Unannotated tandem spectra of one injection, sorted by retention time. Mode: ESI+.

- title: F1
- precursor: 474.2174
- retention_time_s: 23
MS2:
85.0257(3)
86.0970(31)
132.0744(6)
132.1015(100)
133.1058(12)
145.0491(8)
163.0585(7)
END

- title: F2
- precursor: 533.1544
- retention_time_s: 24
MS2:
97.0306(3)
182.0321(14)
191.0375(31)
200.0437(20)
242.0560(8)
254.0528(3)
261.0302(6)
263.0589(21)
272.0651(43)
279.0372(10)
281.0685(23)
302.0698(3)
321.0485(13)
323.0830(3)
332.0847(3)
344.0870(13)
353.0909(42)
362.0956(100)
363.0959(8)
381.0670(6)
END

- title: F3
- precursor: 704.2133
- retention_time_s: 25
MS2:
145.0490(3)
163.0602(11)
325.1121(4)
353.0916(4)
362.0956(27)
365.1050(100)
366.1087(6)
END

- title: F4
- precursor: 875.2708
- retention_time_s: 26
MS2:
353.0935(5)
362.0960(100)
363.0981(9)
533.1548(13)
533.6557(7)
END

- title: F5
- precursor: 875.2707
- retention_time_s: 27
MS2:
353.0929(5)
362.0961(100)
363.0974(9)
533.1519(12)
533.6584(7)
END

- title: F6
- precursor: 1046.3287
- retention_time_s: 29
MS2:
163.0613(6)
325.1142(9)
343.1251(5)
362.0955(100)
363.0972(10)
364.0975(4)
365.1049(19)
533.1549(39)
533.6531(15)
534.1578(6)
END

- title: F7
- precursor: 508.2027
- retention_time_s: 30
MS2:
120.0810(100)
121.0805(5)
138.0555(3)
145.0498(3)
149.0612(4)
166.0860(53)
167.0880(9)
365.1049(18)
END

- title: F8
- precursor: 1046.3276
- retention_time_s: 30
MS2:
163.0587(7)
325.1110(6)
343.1228(4)
362.0963(100)
363.1016(9)
364.0920(4)
365.1042(20)
533.1534(40)
533.6573(15)
534.1525(7)
END

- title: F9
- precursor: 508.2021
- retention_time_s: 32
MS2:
85.0301(3)
104.0613(3)
120.0798(100)
121.0841(6)
131.0514(4)
163.0617(3)
166.0860(74)
167.0916(7)
168.0927(3)
182.0354(3)
191.0404(5)
216.0150(3)
252.0679(3)
261.0288(5)
274.0446(3)
279.0304(3)
321.0522(5)
365.1053(27)
365.1445(4)
END

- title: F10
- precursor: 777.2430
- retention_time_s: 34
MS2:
147.0743(4)
225.9927(4)
264.0670(5)
267.8895(4)
272.0635(10)
273.0648(5)
276.9990(19)
295.0053(5)
337.0209(4)
346.0775(4)
353.0902(9)
362.0933(78)
365.1081(8)
397.0436(17)
415.0584(7)
433.0226(20)
434.0242(3)
435.0211(8)
435.1232(100)
436.0155(5)
436.1207(10)
437.0221(5)
END

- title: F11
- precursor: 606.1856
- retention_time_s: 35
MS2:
155.0280(6)
182.0314(5)
185.0267(5)
191.0415(5)
200.0439(16)
221.0509(5)
233.0615(6)
261.0263(11)
263.0611(9)
264.0692(20)
272.0635(25)
281.0680(13)
296.0241(5)
321.0440(5)
344.0863(13)
353.0877(31)
355.0800(5)
362.0961(100)
363.1068(5)
364.0865(5)
365.1062(15)
435.1238(27)
END

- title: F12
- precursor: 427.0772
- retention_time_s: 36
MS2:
99.0035(4)
110.1020(4)
116.9902(5)
142.9984(4)
161.0114(8)
177.0061(6)
189.0043(9)
198.0079(4)
203.0268(4)
219.0166(11)
220.9336(4)
231.0138(4)
237.0271(8)
239.0294(4)
252.0627(4)
261.0279(45)
279.0384(100)
280.0376(6)
291.0596(4)
307.0314(7)
362.0941(4)
366.0898(4)
END

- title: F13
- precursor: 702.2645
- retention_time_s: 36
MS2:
127.0416(3)
145.0489(15)
163.0599(32)
263.0588(5)
272.0652(14)
281.0706(5)
325.1144(18)
343.1271(6)
344.0872(3)
353.0919(15)
362.0971(100)
363.0972(7)
365.1061(19)
END

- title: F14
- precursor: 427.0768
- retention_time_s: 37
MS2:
140.9847(15)
152.0240(8)
158.9945(16)
170.9932(31)
172.0107(13)
177.0024(8)
185.0127(11)
189.0062(11)
195.0189(15)
201.0035(24)
207.0134(24)
209.0513(10)
219.0157(9)
220.1205(8)
237.0305(10)
261.0275(95)
262.0326(10)
279.0378(100)
281.0738(8)
290.0429(8)
321.0583(8)
366.0997(9)
END

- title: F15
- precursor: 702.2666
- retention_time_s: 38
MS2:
145.0483(18)
163.0600(34)
263.0570(4)
272.0654(11)
281.0709(8)
321.0457(3)
325.1118(15)
326.1190(4)
343.1267(5)
344.0867(5)
353.0892(15)
362.0977(100)
363.1021(4)
365.1040(35)
END

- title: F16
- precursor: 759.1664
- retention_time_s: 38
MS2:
177.0072(6)
261.0269(16)
273.0235(5)
279.0394(51)
288.0510(5)
321.0478(65)
322.0397(8)
364.0718(6)
365.1022(7)
393.0747(6)
417.0461(29)
419.0463(8)
423.1248(5)
435.0554(40)
436.0625(10)
437.0652(12)
441.0932(11)
483.1021(100)
484.1023(12)
563.0787(8)
603.1425(44)
604.1478(16)
END

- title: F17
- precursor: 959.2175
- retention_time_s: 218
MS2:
183.1499(18)
189.1232(9)
211.1430(13)
286.1768(100)
287.1774(10)
385.2424(8)
858.3952(3)
858.9101(4)
END

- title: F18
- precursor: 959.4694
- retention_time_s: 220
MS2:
129.1036(5)
171.1110(4)
183.1493(27)
184.1492(6)
189.0860(4)
189.1214(10)
211.1413(27)
286.1749(100)
287.1800(25)
385.2481(7)
550.8840(3)
595.2755(4)
643.6545(4)
666.6361(4)
717.6198(4)
830.1010(4)
830.3890(6)
858.4068(11)
868.7247(4)
913.4355(3)
941.6099(3)
954.7099(4)
END

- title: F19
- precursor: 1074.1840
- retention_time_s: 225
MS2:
183.1468(14)
184.1554(3)
187.1433(4)
189.1247(8)
211.1456(18)
286.1750(100)
287.1818(6)
373.2401(4)
514.2711(3)
570.7957(4)
774.9824(3)
896.0707(3)
896.4031(3)
896.7241(4)
939.7671(6)
940.0820(4)
940.1272(5)
946.1132(4)
978.8001(7)
979.1128(6)
979.1918(7)
979.4667(7)
END

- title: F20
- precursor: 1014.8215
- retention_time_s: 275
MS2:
143.1174(56)
169.1332(80)
183.1479(30)
197.1266(57)
200.1030(27)
205.1160(30)
252.1088(28)
298.1766(29)
325.1872(69)
396.2225(100)
408.2247(28)
426.2307(29)
448.2319(30)
509.3067(50)
572.3265(37)
622.3940(48)
623.3965(29)
691.3463(27)
729.4141(43)
862.4741(51)
973.5372(39)
973.7771(34)
END

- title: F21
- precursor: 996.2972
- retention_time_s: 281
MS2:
136.0754(32)
183.1461(61)
211.1416(65)
217.1331(30)
226.1170(100)
227.1009(34)
245.1280(39)
282.1818(37)
299.2082(22)
324.2286(22)
339.1971(27)
340.1740(37)
367.2296(55)
410.2372(37)
436.2503(32)
473.2320(52)
480.3240(32)
566.3221(28)
578.2977(41)
636.2989(23)
776.4597(24)
925.4802(38)
END

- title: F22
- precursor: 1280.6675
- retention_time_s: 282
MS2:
169.0946(35)
183.1476(88)
211.1416(40)
212.1452(32)
226.1184(100)
245.1291(39)
268.1636(82)
282.1793(58)
340.1598(47)
367.2316(34)
410.2420(81)
437.2203(34)
453.2480(60)
473.2380(68)
480.3194(39)
566.3304(51)
578.2896(35)
975.5472(32)
1038.0439(32)
1135.6110(58)
1136.1157(62)
1136.6040(44)
END

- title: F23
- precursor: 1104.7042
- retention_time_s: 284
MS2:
115.0866(29)
183.1487(41)
198.1249(25)
211.1431(65)
226.1171(100)
245.1279(27)
268.1636(29)
282.1817(27)
318.1439(30)
340.1633(35)
367.2332(33)
410.2398(52)
453.2401(33)
473.2392(34)
480.3127(28)
566.3287(34)
578.3242(25)
776.4637(30)
973.5015(25)
1071.5634(51)
1072.0615(59)
1072.5696(38)
END

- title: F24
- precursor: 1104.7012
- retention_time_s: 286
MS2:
169.0968(36)
183.1473(53)
198.1235(26)
211.1441(40)
217.1325(42)
226.1194(100)
233.1284(22)
245.1292(36)
268.1665(65)
318.1467(39)
340.1614(27)
340.1815(32)
367.2352(26)
410.2391(31)
453.2446(36)
465.2160(22)
473.2432(39)
566.3248(29)
974.0061(31)
1071.5508(33)
1072.0629(46)
1072.5553(23)
END

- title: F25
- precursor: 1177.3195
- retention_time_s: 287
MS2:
169.0981(60)
183.1483(53)
200.1026(30)
211.1439(42)
226.1188(100)
268.1636(74)
318.1421(34)
340.1630(43)
344.1960(31)
367.2384(49)
410.2400(66)
453.2415(31)
465.2116(41)
473.2376(62)
480.3168(38)
566.3287(41)
579.3068(30)
973.5016(36)
1071.5569(50)
1072.0574(54)
1072.5546(50)
1073.1780(31)
END

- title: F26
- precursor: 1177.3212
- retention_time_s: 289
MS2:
169.0958(43)
183.1473(61)
198.1216(45)
211.1415(45)
226.1167(100)
245.1262(39)
268.1649(56)
318.1463(38)
340.1566(46)
340.1920(34)
367.2326(56)
410.2373(55)
437.2131(36)
453.2479(35)
473.2388(50)
480.3220(47)
566.3217(38)
578.2936(60)
974.0093(39)
1071.5536(56)
1072.0586(69)
1072.5667(50)
END

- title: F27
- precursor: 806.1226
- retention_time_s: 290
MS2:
115.0879(24)
120.0801(34)
129.1020(23)
136.0754(42)
183.1497(42)
198.1214(22)
211.1433(58)
217.1322(36)
226.1181(100)
227.1036(37)
233.1283(28)
240.1322(25)
244.1623(26)
245.1289(36)
268.1679(24)
318.1454(22)
340.1642(33)
344.1959(26)
410.2386(25)
465.2104(26)
473.2404(26)
600.2751(25)
END

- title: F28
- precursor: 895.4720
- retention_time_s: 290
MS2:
115.0881(21)
120.0803(28)
136.0748(30)
169.0952(23)
183.1493(51)
198.1230(30)
211.1445(48)
226.1181(100)
233.1250(19)
244.1648(30)
261.1259(21)
268.1667(25)
318.1423(27)
340.1637(40)
367.2345(26)
410.2386(33)
453.2433(27)
473.2356(29)
578.2982(23)
584.3061(30)
584.8131(24)
776.4634(20)
END

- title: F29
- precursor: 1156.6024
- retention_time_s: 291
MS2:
183.1503(69)
198.1209(18)
211.1432(58)
226.1175(100)
227.1129(22)
244.1656(28)
245.1288(25)
261.1240(18)
268.1631(29)
324.2300(24)
340.1663(21)
367.2302(30)
410.2411(34)
436.2567(20)
437.2198(18)
453.2458(25)
473.2379(25)
566.3359(25)
578.3003(35)
584.2993(22)
889.5580(18)
942.4964(20)
END

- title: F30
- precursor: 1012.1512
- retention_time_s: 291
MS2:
136.0746(33)
169.0948(23)
183.1490(64)
198.1248(33)
211.1451(52)
217.1316(25)
226.1192(100)
244.1663(25)
245.1304(19)
339.2032(18)
340.1630(26)
344.1960(34)
355.1729(20)
355.2387(18)
410.2343(20)
411.2396(18)
453.2362(27)
460.2320(22)
473.2368(23)
566.3371(18)
624.3677(24)
942.5068(20)
END

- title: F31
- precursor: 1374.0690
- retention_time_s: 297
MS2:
110.0709(18)
183.1491(36)
198.1215(26)
211.1434(34)
226.1188(100)
227.1257(19)
257.1277(39)
323.1724(49)
327.1674(35)
412.2524(16)
436.2535(79)
437.2573(22)
511.2860(32)
598.3005(27)
606.3660(17)
624.3660(32)
625.3836(21)
697.3708(21)
721.4210(19)
1059.6035(22)
1060.6183(18)
1242.6979(39)
END

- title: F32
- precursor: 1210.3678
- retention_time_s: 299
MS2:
183.1486(39)
198.1242(15)
211.1429(67)
226.1168(100)
268.1652(31)
282.1806(12)
323.1707(29)
327.1647(19)
354.1756(14)
367.2309(18)
408.2599(15)
410.2384(32)
436.2508(23)
453.2451(17)
473.2394(16)
480.3183(15)
511.2845(14)
566.3334(16)
572.3190(13)
598.3023(13)
624.3721(24)
862.4784(17)
END

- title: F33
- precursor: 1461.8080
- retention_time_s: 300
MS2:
110.0695(13)
183.1475(29)
198.1222(20)
211.1434(23)
226.1180(100)
227.1212(17)
323.1708(25)
327.1640(24)
339.2000(21)
359.2069(14)
408.2583(15)
422.2419(16)
436.2544(49)
437.2562(17)
440.2442(17)
470.2515(13)
511.2852(21)
598.2960(23)
624.3693(21)
697.3725(16)
862.4857(14)
893.4860(13)
END

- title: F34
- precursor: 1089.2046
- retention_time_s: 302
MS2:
110.0714(13)
169.0968(11)
183.1494(49)
198.1219(18)
211.1424(54)
226.1169(100)
268.1638(15)
323.1678(25)
327.1711(12)
339.2029(11)
340.1606(16)
354.1787(13)
367.2324(12)
410.2391(15)
436.2535(17)
440.2460(13)
453.2424(18)
473.2402(11)
511.2858(13)
598.3027(15)
624.3707(13)
697.3764(12)
END

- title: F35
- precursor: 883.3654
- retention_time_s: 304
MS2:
101.0714(9)
115.0891(9)
181.0984(11)
183.1483(28)
198.1231(16)
211.1438(32)
217.1328(16)
226.1181(100)
226.1545(10)
227.1208(9)
245.1264(9)
323.1700(14)
327.1660(13)
341.1833(20)
342.1813(8)
354.1752(12)
436.2549(11)
507.2236(9)
511.2875(10)
624.3686(9)
640.3748(12)
697.3678(8)
END

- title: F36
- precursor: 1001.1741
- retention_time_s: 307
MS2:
101.0715(19)
169.1344(16)
183.1484(57)
198.1259(19)
211.1429(44)
212.1435(14)
226.1192(100)
227.1244(15)
282.1789(16)
309.1586(14)
323.1690(37)
327.1631(18)
339.2022(20)
354.1788(23)
436.2532(29)
470.2406(20)
507.2242(18)
511.2893(17)
552.3190(16)
624.3700(34)
640.3763(17)
697.3802(22)
END

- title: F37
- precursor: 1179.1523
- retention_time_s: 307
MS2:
169.1319(14)
183.1497(30)
198.1217(16)
211.1434(40)
226.1186(100)
309.1548(15)
323.1765(14)
327.1665(24)
341.1811(45)
342.1853(22)
436.2539(40)
452.2905(15)
470.2388(21)
507.2190(14)
511.2811(15)
598.3046(15)
624.3718(19)
640.3709(17)
905.4830(19)
1059.6125(18)
1060.6260(16)
1143.6542(13)
END

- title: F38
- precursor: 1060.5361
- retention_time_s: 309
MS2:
115.0848(18)
169.1304(14)
183.1494(56)
198.1252(31)
211.1440(48)
217.1328(13)
226.1182(100)
227.1119(13)
233.1282(13)
252.1090(18)
257.1252(13)
318.1472(21)
323.1724(18)
327.1634(14)
354.1751(17)
436.2558(22)
453.2498(17)
470.2483(13)
511.2880(20)
552.3188(14)
624.3704(21)
697.3665(17)
END

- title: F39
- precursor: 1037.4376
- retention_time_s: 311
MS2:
137.0793(17)
183.1502(29)
197.1281(19)
198.1210(27)
211.1424(35)
212.1437(22)
217.1306(18)
226.1183(100)
227.1188(23)
245.1290(18)
252.1069(20)
309.1556(18)
323.1706(34)
354.1754(33)
367.2370(29)
408.2639(28)
436.2490(23)
453.2461(25)
459.7323(18)
578.2981(20)
624.3745(19)
729.4138(18)
END

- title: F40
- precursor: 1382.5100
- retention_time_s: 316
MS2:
183.1487(30)
211.1443(31)
226.1188(62)
268.1667(68)
282.1792(46)
367.2342(88)
410.2392(64)
437.2150(31)
453.2433(35)
460.2220(31)
465.2163(61)
473.2432(34)
549.3345(42)
566.3279(39)
578.3110(31)
584.3057(30)
736.3621(66)
1284.7081(37)
1285.6962(39)
1363.7322(100)
1364.7408(68)
1365.7279(35)
END

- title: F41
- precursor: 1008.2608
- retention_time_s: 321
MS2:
182.1252(12)
183.1482(37)
198.1236(11)
211.1413(42)
226.1173(100)
243.1036(13)
245.1279(15)
260.1067(11)
282.1814(11)
308.1986(15)
323.1755(13)
327.1652(17)
367.2264(11)
408.2619(14)
410.2384(11)
436.2539(16)
470.2302(11)
507.2289(11)
678.4127(11)
807.4191(14)
862.4879(11)
905.5023(14)
END

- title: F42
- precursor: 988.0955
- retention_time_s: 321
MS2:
159.0929(15)
183.1496(48)
198.1244(20)
211.1462(43)
212.1441(22)
226.1194(100)
257.1263(18)
280.1619(16)
323.1748(19)
327.1648(18)
339.2031(14)
354.1714(27)
408.2679(18)
436.2540(31)
507.2233(15)
511.2948(20)
624.3719(19)
640.3831(30)
753.4374(19)
862.4725(17)
903.0139(15)
946.5397(16)
END

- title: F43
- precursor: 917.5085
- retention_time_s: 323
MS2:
110.0705(24)
159.0902(20)
183.1495(21)
197.1319(22)
198.1242(22)
211.1421(46)
212.1447(16)
226.1158(100)
268.1286(14)
323.1718(28)
327.1648(18)
354.1767(34)
408.2551(15)
410.2523(15)
507.2266(15)
511.2888(16)
606.3552(14)
624.3683(20)
640.3720(20)
641.8747(19)
697.3773(19)
753.4470(17)
END

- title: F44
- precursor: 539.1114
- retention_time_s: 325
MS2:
184.0751(5)
186.0813(5)
200.9790(6)
205.0482(5)
218.9861(5)
305.0556(5)
307.0189(6)
312.9656(5)
319.1850(6)
340.8652(6)
346.9688(6)
353.1840(6)
371.3919(5)
385.7373(6)
406.9155(5)
409.0921(7)
454.0964(7)
462.9574(5)
480.1038(14)
482.0882(8)
509.0879(12)
539.1101(100)
END

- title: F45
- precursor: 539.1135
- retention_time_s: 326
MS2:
167.0409(9)
184.0743(6)
197.0107(6)
205.9943(7)
263.0742(7)
295.0459(6)
317.9417(7)
332.9463(11)
339.0176(6)
353.0301(6)
357.2244(6)
372.8715(6)
388.9439(7)
392.0849(7)
431.0508(8)
438.0947(7)
440.0775(7)
442.0335(6)
480.0938(9)
481.1001(6)
481.3543(8)
539.1110(100)
END

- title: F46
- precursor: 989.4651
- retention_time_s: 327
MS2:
110.0693(19)
183.1500(36)
198.1247(19)
211.1455(30)
226.1182(100)
226.1570(16)
297.1588(17)
323.1700(33)
339.2045(21)
340.1673(16)
354.1725(17)
396.2248(17)
436.2526(27)
444.2377(20)
466.2553(19)
507.2213(23)
511.2851(23)
624.3792(28)
697.3665(20)
753.4413(18)
784.9603(15)
862.4955(20)
END

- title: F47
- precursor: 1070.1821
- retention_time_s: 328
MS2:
101.0728(15)
115.0875(18)
129.0991(19)
183.1490(29)
197.1296(23)
211.1415(48)
226.1169(100)
226.1530(26)
230.1103(16)
245.1269(27)
323.1720(18)
325.1832(15)
339.1958(16)
410.2360(16)
436.2525(18)
440.2498(21)
470.2430(17)
507.2258(16)
511.2851(23)
552.3126(18)
624.3713(17)
862.4813(17)
END

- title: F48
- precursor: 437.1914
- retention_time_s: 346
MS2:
153.0194(5)
205.0146(4)
214.9456(4)
218.0360(4)
235.8947(5)
258.9073(5)
261.9196(5)
279.0467(6)
280.0332(5)
280.9899(4)
286.9234(4)
289.8432(4)
300.0597(6)
303.1187(5)
305.9949(5)
316.9880(4)
319.1971(4)
326.9010(4)
342.9716(4)
376.1309(5)
378.9543(3)
437.1931(100)
END

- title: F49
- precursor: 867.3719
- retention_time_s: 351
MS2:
438.1998(3)
453.1649(100)
454.1677(21)
455.1675(12)
456.1674(4)
572.3335(3)
659.0727(3)
841.6423(3)
END

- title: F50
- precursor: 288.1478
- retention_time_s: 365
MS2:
116.9979(5)
125.0964(4)
136.9495(4)
139.1120(5)
165.0471(4)
168.9686(5)
169.0099(4)
199.1326(5)
205.0070(4)
211.1019(26)
214.1573(6)
225.0390(4)
229.1090(18)
229.2859(5)
243.0688(6)
247.0861(5)
247.1211(53)
247.2608(4)
248.1263(9)
265.1313(100)
266.1345(9)
283.1369(10)
END

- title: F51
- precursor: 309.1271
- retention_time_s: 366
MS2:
130.9791(7)
144.9939(6)
151.0199(7)
171.0150(6)
174.0000(4)
211.0992(15)
212.1009(6)
225.0611(6)
228.0765(4)
229.1085(12)
230.1129(5)
247.1247(37)
248.1247(7)
251.1167(6)
263.0973(5)
265.1305(100)
266.1334(20)
281.1050(6)
283.1400(10)
284.1584(5)
289.1444(9)
293.2115(6)
END

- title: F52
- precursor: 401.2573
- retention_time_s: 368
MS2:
211.1004(9)
229.1101(19)
247.1204(48)
265.1307(100)
266.1357(5)
283.1447(12)
END

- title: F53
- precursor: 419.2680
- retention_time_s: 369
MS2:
211.1008(17)
229.1110(19)
247.1214(69)
248.1230(5)
265.1319(100)
266.1372(6)
267.1364(3)
283.1421(12)
END

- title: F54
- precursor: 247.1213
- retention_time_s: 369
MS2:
107.0623(7)
109.0342(7)
115.9753(7)
124.0873(8)
128.9886(7)
130.0622(6)
141.0233(7)
145.0229(8)
175.0320(7)
201.1373(6)
211.0988(6)
212.1031(10)
229.1156(14)
233.0664(8)
247.1220(100)
END

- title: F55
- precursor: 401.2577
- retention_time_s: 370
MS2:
173.0070(3)
192.0573(4)
211.0490(4)
211.0993(11)
223.0443(4)
229.1098(11)
230.1140(3)
247.1228(51)
247.1614(3)
249.1503(8)
265.1317(100)
266.1391(9)
267.1314(4)
277.9350(4)
283.1411(14)
309.9549(3)
321.0553(4)
326.0021(3)
327.0240(5)
367.1705(3)
END

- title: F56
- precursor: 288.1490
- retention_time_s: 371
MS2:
130.9747(5)
133.9918(5)
146.0606(6)
146.9961(4)
154.0362(5)
160.1043(5)
166.0111(6)
167.0226(5)
167.1394(8)
183.8642(6)
186.9193(4)
211.1004(35)
228.9745(6)
229.1093(38)
230.1130(6)
247.0885(5)
247.1213(76)
248.1337(8)
265.1300(100)
266.1338(17)
267.1338(5)
283.1376(11)
END

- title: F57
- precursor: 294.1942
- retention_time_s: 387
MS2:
107.0863(6)
109.0989(10)
110.1078(7)
112.0298(9)
117.0787(10)
119.0845(8)
131.0022(29)
133.0334(7)
149.0117(41)
167.0215(50)
190.0421(8)
201.1794(7)
223.0500(31)
239.1291(23)
240.1362(7)
241.1315(8)
257.1435(50)
258.1471(10)
275.1513(100)
275.2005(6)
275.3289(6)
276.1510(9)
END

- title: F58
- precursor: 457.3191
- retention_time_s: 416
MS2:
239.1315(12)
240.1337(4)
257.1426(26)
258.1448(5)
275.1526(100)
276.1570(17)
277.1846(7)
293.1641(39)
294.1655(6)
311.1723(6)
END

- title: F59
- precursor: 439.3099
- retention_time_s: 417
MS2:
239.1356(11)
257.1401(18)
258.1474(3)
275.1522(100)
276.1563(13)
293.1631(52)
294.1667(6)
311.1736(5)
END

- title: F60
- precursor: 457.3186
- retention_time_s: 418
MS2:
239.1311(14)
257.1417(16)
275.1516(100)
276.1554(12)
277.1843(4)
293.1631(38)
294.1663(6)
311.1741(5)
END

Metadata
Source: Homo sapiens
Acquired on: maXis
Sample: extract: methanol-water (4:1); material: breast milk; clinical group: healthy; method: positive ESI, C18 RP-UPLC, maXis Impact, 5 uL injection
